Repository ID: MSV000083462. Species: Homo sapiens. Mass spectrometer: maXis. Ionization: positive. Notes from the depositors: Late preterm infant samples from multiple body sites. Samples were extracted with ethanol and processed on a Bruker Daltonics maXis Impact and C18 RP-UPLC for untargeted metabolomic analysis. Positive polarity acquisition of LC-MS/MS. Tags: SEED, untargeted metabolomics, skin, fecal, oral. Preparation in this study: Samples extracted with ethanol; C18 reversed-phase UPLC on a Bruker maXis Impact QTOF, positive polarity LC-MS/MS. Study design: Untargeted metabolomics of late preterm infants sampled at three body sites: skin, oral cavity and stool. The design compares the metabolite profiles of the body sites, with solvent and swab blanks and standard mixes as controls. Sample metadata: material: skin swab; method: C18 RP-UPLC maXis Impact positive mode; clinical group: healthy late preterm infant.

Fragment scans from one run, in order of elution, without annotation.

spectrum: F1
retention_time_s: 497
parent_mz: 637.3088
m_z: [637.3112,635.4401,582.2505,581.2460,525.1835,393.0904,337.1080,337.0272,325.2014,147.1181]
y: [45,16,39,100,40,45,40,38,37,12]

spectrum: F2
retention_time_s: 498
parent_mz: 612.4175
m_z: [612.4150,610.4167,609.9075,609.8470,609.4038,317.1719,284.2665,283.2677]
y: [100,2,6,2,6,2,2,5]

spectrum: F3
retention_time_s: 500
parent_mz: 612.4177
m_z: [612.4159,610.3448,609.9060,609.4171,609.3471,389.1714,315.0965,284.2722,283.2661,269.1387]
y: [100,1,2,3,2,1,2,2,7,1]

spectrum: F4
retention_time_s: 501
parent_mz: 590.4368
m_z: [590.4294,588.4201,587.4146,411.3630,397.2212,175.1340,117.0927,108.0863]
y: [4,43,100,2,2,2,3,2]

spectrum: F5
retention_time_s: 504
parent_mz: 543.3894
m_z: [543.3901,541.4092,541.3422,337.1062,251.0553,223.0599,217.1060]
y: [100,12,3,3,2,2,3]

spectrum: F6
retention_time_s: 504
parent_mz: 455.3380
m_z: [455.3372,453.3392,453.2950,452.3282,438.3451,437.3456,435.3267,149.1351,147.1196,123.1158]
y: [100,6,3,2,2,7,3,3,2,2]

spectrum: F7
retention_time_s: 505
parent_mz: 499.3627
m_z: [499.3641,497.3784,497.3238,497.2919]
y: [100,9,3,3]

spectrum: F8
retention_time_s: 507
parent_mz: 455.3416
m_z: [455.3357,453.3435,453.3015,438.3542,437.3448,217.1601,171.1142]
y: [100,16,7,5,18,6,4]

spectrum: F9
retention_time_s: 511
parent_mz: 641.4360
m_z: [641.4364,639.4409,639.3603,638.9156,638.4268,338.1140,337.1068,326.2074,325.2014,305.1595]
y: [100,6,3,2,3,3,10,2,12,6]

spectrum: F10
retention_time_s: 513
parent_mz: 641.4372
m_z: [641.4366,639.4421,639.3914,638.9325,638.4089,337.1059,325.1994,306.1611,305.1588,157.1021]
y: [100,2,1,3,1,7,8,2,5,1]

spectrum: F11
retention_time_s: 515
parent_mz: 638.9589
m_z: [637.4178,635.4384,338.1145,337.1077,326.2035,325.2021,309.2848,305.1562,199.1368,117.0914]
y: [24,15,17,74,31,100,18,18,20,37]

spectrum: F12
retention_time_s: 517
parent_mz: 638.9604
m_z: [637.4049,635.4880,635.4560,635.4002,505.3394,338.1067,337.1085,326.2030,325.2014,305.1549]
y: [21,27,17,18,18,27,100,33,93,30]

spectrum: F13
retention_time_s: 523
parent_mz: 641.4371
m_z: [641.4428,639.4404,639.3524,638.4277,638.3856,338.1075,337.1081,326.2068,325.1979,305.1587]
y: [100,12,7,8,8,11,37,9,26,24]

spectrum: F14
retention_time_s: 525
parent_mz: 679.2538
m_z: [677.4450,676.4495,367.1439,366.1403,365.1378,338.1089,337.1062]
y: [3,2,3,23,100,12,47]

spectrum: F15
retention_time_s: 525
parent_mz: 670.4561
m_z: [670.4580,668.5253,668.3952,667.5147,667.4312,505.3355,389.2527,365.1386,313.2072,175.1390]
y: [100,1,1,3,2,1,2,2,1,1]

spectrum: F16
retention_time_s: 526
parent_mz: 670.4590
m_z: [670.4568,668.5106,667.5127,667.4023,563.3796,505.3308,447.2917,365.1350,325.1925,117.0922]
y: [100,1,2,3,1,1,1,3,1,2]

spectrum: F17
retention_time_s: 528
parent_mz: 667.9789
m_z: [666.4743,665.5009,665.4335,664.4723,621.4142,564.3823,407.2085,365.1376,325.2038,175.1326]
y: [32,100,57,42,42,32,30,47,34,41]

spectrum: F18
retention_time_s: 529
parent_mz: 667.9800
m_z: [666.4752,665.4944,665.3875,664.4684,505.3454,447.2935,389.2549,365.1379,325.2033,117.0923]
y: [28,100,30,84,25,24,39,50,38,29]

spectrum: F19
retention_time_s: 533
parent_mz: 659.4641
m_z: [657.4953,505.3346,447.2951,445.2755,389.2470,387.2400,311.1830,305.1589,117.0894,115.0752]
y: [100,11,18,13,13,16,16,23,13,54]

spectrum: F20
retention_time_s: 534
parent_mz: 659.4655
m_z: [657.4906,656.4434,655.9354,447.2938,389.2550,387.2367,311.1848,305.1575,117.0912,115.0751]
y: [100,15,12,12,10,11,12,35,10,24]

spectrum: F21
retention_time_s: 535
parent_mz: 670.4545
m_z: [670.4557,668.9537,668.4307,667.5150,667.4114,667.3608,365.1405,325.1979,215.0172,115.0770]
y: [100,4,5,3,8,4,8,4,3,4]

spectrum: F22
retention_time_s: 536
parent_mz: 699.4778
m_z: [699.4777,697.4730,697.4147,505.3327,459.3241,389.2498,349.1815,215.1453,175.1364,117.0914]
y: [100,1,1,1,1,1,1,1,1,2]

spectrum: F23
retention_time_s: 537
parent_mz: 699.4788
m_z: [699.4777,697.4696,459.3241,447.3001,389.2493,349.1821,337.1064,186.1252,175.1299,117.0913]
y: [100,2,2,1,2,3,2,1,1,2]

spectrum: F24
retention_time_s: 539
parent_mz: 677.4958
m_z: [366.1404,365.1366,338.1071,337.1067,175.1335,157.1226,117.0911,115.0759,108.0870,87.0442]
y: [18,100,11,54,7,4,8,4,6,4]

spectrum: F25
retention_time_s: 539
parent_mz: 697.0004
m_z: [695.4533,621.4176,505.3362,447.2899,429.2929,349.1870,313.2031,175.1335,157.1228,117.0901]
y: [50,44,100,61,45,56,53,78,50,75]

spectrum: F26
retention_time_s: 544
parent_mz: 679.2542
m_z: [677.4465,646.6324,645.6294,381.3851,366.1406,365.1374,338.1089,337.1053,117.0926,108.0871]
y: [8,4,8,9,20,100,9,49,4,3]

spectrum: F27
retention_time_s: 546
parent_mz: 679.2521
m_z: [677.4488,646.6310,645.6323,381.3861,367.1416,366.1420,365.1371,338.1093,337.1057,117.0904]
y: [5,4,13,12,4,23,100,12,48,4]

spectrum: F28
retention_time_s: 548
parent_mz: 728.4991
m_z: [728.4988,726.8336,726.4913,726.1661,725.8326,725.5957,725.4952,725.4055,724.9647,505.3488]
y: [100,3,4,12,16,2,15,2,3,2]

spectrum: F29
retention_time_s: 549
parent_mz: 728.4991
m_z: [728.4997,726.8323,726.4987,726.1689,725.8320,725.5008,447.2976,389.2518,186.1256,117.0932]
y: [100,1,4,7,7,7,2,2,1,1]

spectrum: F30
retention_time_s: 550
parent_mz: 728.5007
m_z: [728.4989,726.8402,726.5068,726.1688,725.8321,725.4971,563.3758,447.2864,389.2523,117.0920]
y: [100,1,2,3,6,6,1,1,1,1]
